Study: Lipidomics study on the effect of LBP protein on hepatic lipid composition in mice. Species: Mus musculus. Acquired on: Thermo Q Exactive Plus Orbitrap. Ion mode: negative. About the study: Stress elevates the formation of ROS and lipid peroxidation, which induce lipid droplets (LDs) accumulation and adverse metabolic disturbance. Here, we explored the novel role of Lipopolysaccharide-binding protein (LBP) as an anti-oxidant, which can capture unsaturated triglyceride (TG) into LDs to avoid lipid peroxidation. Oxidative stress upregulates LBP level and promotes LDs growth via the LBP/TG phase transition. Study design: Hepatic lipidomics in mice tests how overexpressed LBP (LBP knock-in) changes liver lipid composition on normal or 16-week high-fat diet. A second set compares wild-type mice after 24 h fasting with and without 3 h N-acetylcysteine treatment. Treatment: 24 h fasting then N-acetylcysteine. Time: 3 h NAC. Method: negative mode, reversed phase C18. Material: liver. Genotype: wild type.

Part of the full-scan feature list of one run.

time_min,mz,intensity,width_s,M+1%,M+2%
1.59,656.3201,1.1e6,13,33,-
1.59,624.2040,8.4e5,11,33,-
1.59,341.1791,3.6e5,13,-,-
1.59,538.2939,2.7e5,7,-,-
1.59,250.9514,2.6e5,16,-,-
1.59,702.3095,2.1e5,12,-,-
1.61,419.1531,3.8e5,12,-,-
1.61,283.1912,3.6e5,27,-,-
1.61,435.2405,2.2e5,19,-,-
1.63,524.3152,8.6e5,11,-,-
1.63,345.2435,7.1e5,12,-,-
1.63,600.2038,6.2e5,12,37,-
1.63,648.2928,3.9e5,11,-,-
1.63,416.2915,3.0e5,11,-,-
1.65,632.3199,1.1e6,15,-,-
1.65,1083.6635,9.6e5,11,66,-
1.65,1025.5652,9.1e5,9,58,-
1.65,744.3485,7.7e5,12,40,-
1.65,279.2327,5.7e5,17,-,-
1.65,559.3046,4.6e5,9,-,-
1.65,393.3123,3.9e5,13,-,-
1.67,450.2626,6.6e5,12,-,-
1.69,568.2667,9.2e5,17,33,-
1.69,1001.5649,5.7e5,9,60,-
1.69,355.1948,5.6e5,11,-,-
1.69,337.2054,2.4e5,9,-,-
1.69,492.3338,1.9e5,13,-,-
1.72,528.2730,4.4e5,9,-,-
1.72,995.6106,3.5e5,8,98,-
1.72,720.3470,1.8e5,7,-,-
1.72,694.2884,1.4e5,11,-,-
1.74,297.2433,4.5e5,19,-,-
1.74,321.2435,3.9e5,11,-,-
1.74,414.2657,3.8e5,9,-,-
1.74,340.2031,3.7e5,15,-,-
1.74,438.2652,2.7e5,16,28,-
1.74,407.2921,1.6e5,5,-,-
1.76,615.3505,8.2e5,15,-,-
1.76,544.2674,5.9e5,31,-,-
1.76,525.3651,4.9e5,11,-,-
1.76,526.3156,4.3e5,8,-,-
1.76,630.2369,1.8e5,5,-,-
1.76,636.2548,1.6e5,8,-,-
1.76,593.2701,1.5e5,7,-,-
1.78,527.2972,7.0e5,17,-,-
1.78,243.1963,3.2e5,15,-,-
1.78,700.3058,1.5e5,7,-,-
1.78,535.3047,1.4e5,7,-,-
1.81,398.2002,2.0e5,8,37,-
1.81,401.1421,1.0e5,7,-,-
1.81,322.2471,9.0e4,8,-,-
1.81,334.2388,8.7e4,11,-,-
1.83,293.2122,8.6e5,13,-,-
1.83,489.2780,7.7e5,12,24,-
1.83,428.2805,2.9e5,13,34,-
1.83,552.3314,2.2e5,16,-,-
1.83,425.2575,1.3e5,7,-,-
1.83,403.0449,7.7e4,7,-,-
1.85,390.2649,3.9e5,13,-,-
1.85,490.2976,1.7e5,12,-,-
1.85,514.2836,1.2e5,12,-,-
1.85,249.1494,7.4e4,7,-,-
1.87,502.2954,8.6e5,11,28,-
1.87,473.2825,4.8e5,9,-,-
1.90,384.2545,5.9e5,11,26,-
1.90,653.2265,3.2e5,7,47,-
1.90,289.0676,2.1e5,22,-,-
1.90,347.2591,2.0e5,9,-,-
1.90,294.2154,1.9e5,12,-,-
1.90,352.0983,8.3e4,5,-,-
1.90,535.2886,8.1e4,5,-,-
1.92,616.3627,1.1e6,14,30,-
1.92,383.3279,7.0e5,13,-,-
1.92,634.3337,3.5e5,22,32,-
1.92,423.2519,2.3e5,9,-,-
1.92,607.2375,1.9e5,11,46,-
1.92,868.5770,1.8e5,9,-,-
1.92,898.5875,1.5e5,7,-,-
1.92,347.1714,1.3e5,7,-,-
1.92,1021.6252,1.2e5,5,-,-
1.92,1085.6776,9.8e4,8,-,-
1.92,437.2994,9.4e4,5,-,-
1.92,353.2127,8.9e4,9,-,-
1.92,293.1582,8.1e4,5,-,-
1.94,539.2494,1.0e6,9,-,-
1.94,404.2807,4.9e5,11,25,-
1.94,269.2121,4.2e5,24,-,-
1.94,431.2650,3.9e5,14,-,-
1.94,392.2919,3.3e5,15,33,-
1.94,676.3059,2.7e5,11,-,-
1.94,1059.6632,2.1e5,9,53,-
1.94,464.2788,1.9e5,7,-,-
1.94,434.2523,1.1e5,11,-,-
1.94,971.6096,9.3e4,9,-,-
1.96,409.3435,4.8e5,11,29,-
1.96,530.3014,2.3e5,14,-,-
1.96,624.2934,2.0e5,15,-,-
1.96,446.0882,1.7e5,7,-,-
1.96,511.2912,1.7e5,7,-,-
1.96,416.2806,1.6e5,16,-,-
1.96,348.2544,1.5e5,9,-,-
1.96,1088.6993,1.3e5,16,-,-
1.96,391.2257,1.2e5,4,-,-
1.96,310.2385,1.1e5,11,-,-
1.99,360.2545,7.3e5,11,-,-
1.99,380.2805,7.0e5,11,37,-
1.99,418.3075,3.5e5,10,35,-
1.99,1530.9956,2.8e5,10,70,41
1.99,654.3089,2.1e5,14,56,-
1.99,402.2684,1.1e5,9,-,-
1.99,417.2442,9.8e4,19,-,-
1.99,1557.0090,9.6e4,7,-,-
1.99,624.3510,7.9e4,7,-,-
2.01,442.2964,9.7e5,12,28,-
2.01,395.3279,7.2e5,12,31,-
2.01,584.3203,3.9e5,14,-,-
2.01,1103.6513,2.8e5,11,81,-
2.01,540.0944,2.7e5,10,-,-
2.01,383.2916,2.4e5,10,-,-
2.01,557.3202,1.5e5,12,-,-
2.01,532.3000,1.3e5,10,-,-
2.01,206.9722,1.3e5,16,-,-
2.01,270.2155,1.1e5,14,-,-
2.01,1129.6665,1.0e5,7,-,-
2.03,506.3250,8.7e5,16,28,-
2.03,540.3695,6.0e5,12,-,-
2.03,487.2905,3.0e5,10,-,-
2.03,1015.5987,2.0e5,11,-,-
2.03,1087.6928,1.9e5,18,-,-
2.03,540.4071,1.7e5,11,-,-
2.03,1442.9395,1.7e5,8,109,-
2.03,299.2591,1.3e5,41,-,-
2.06,255.2328,7.7e5,17,16,-
2.06,398.2696,6.8e5,11,29,-
2.06,457.2808,5.1e5,12,-,-
2.06,670.2899,2.8e5,14,38,-
2.06,378.1505,2.5e5,10,-,-
2.06,361.2576,2.4e5,11,-,-
2.06,610.3359,1.9e5,9,-,-
2.06,946.5310,1.7e5,5,-,-
2.06,621.4011,1.5e5,11,-,-
2.06,363.2158,1.4e5,8,-,-
2.06,369.2754,1.2e5,6,-,-
2.08,573.3904,5.2e5,12,37,-
2.08,632.3433,2.0e5,12,-,-
2.08,408.2579,1.6e5,8,-,-
2.08,604.3126,1.3e5,10,-,-
2.08,536.2982,1.3e5,14,-,-
2.10,345.2432,3.9e5,12,-,-
2.10,552.2026,3.4e5,9,-,-
2.10,324.2543,1.5e5,11,-,-
2.10,614.3393,1.5e5,8,-,-
2.10,593.2085,1.2e5,11,-,-
2.10,460.2826,1.2e5,16,-,-
2.10,1041.6132,1.1e5,10,-,-
2.12,905.5645,1.1e6,9,42,15
2.12,973.6271,8.1e5,14,59,-
2.12,696.3475,5.2e5,9,33,-
2.12,452.3078,4.3e5,14,-,-
2.12,301.2205,3.3e5,14,-,-
2.12,582.2364,2.0e5,12,-,-
2.12,349.1111,1.9e5,11,-,-
2.12,501.1940,1.5e5,11,-,-
2.12,409.3078,1.2e5,11,-,-
2.12,1016.6032,1.2e5,8,-,-
2.12,650.2244,1.1e5,14,-,-
2.14,374.2698,7.6e5,12,28,-
2.14,592.3624,5.8e5,19,39,-
2.14,281.2485,2.8e5,19,-,-
2.14,927.5472,1.7e5,8,-,-
2.14,722.3639,1.5e5,8,-,-
2.14,536.2398,1.3e5,8,-,-
2.14,999.6436,1.2e5,8,-,-
2.14,500.1858,1.1e5,8,-,-
2.17,390.2683,9.3e5,12,30,-
2.17,931.5802,4.2e5,10,60,-
2.17,1088.5773,2.1e5,7,-,-
2.17,485.3377,1.8e5,10,-,-
2.17,458.3482,9.2e4,11,-,-
2.17,656.2421,7.2e4,10,-,-
2.19,458.2730,6.5e5,11,43,-
2.19,489.2778,4.1e5,12,37,-
2.19,588.2538,2.3e5,15,-,-
2.19,584.3585,1.2e5,18,-,-
2.19,539.3366,8.3e4,8,-,-
2.21,524.3360,3.1e5,10,27,-
2.21,375.1267,2.8e5,11,-,-
2.21,957.5961,1.8e5,8,-,-
2.21,698.2861,1.4e5,12,-,-
2.21,608.2532,1.3e5,10,-,-
2.21,953.5621,1.2e5,8,64,-
2.21,631.3426,1.1e5,11,-,-
2.21,416.2842,9.5e4,10,-,-
2.21,1000.6470,8.5e4,8,-,-
2.21,793.2796,8.3e4,7,-,-
2.21,282.2516,8.0e4,8,-,-
2.21,749.2833,7.6e4,7,-,-
2.21,390.8712,6.3e4,8,-,-
2.21,594.3414,6.0e4,11,-,-
2.24,319.2277,9.0e5,14,22,-
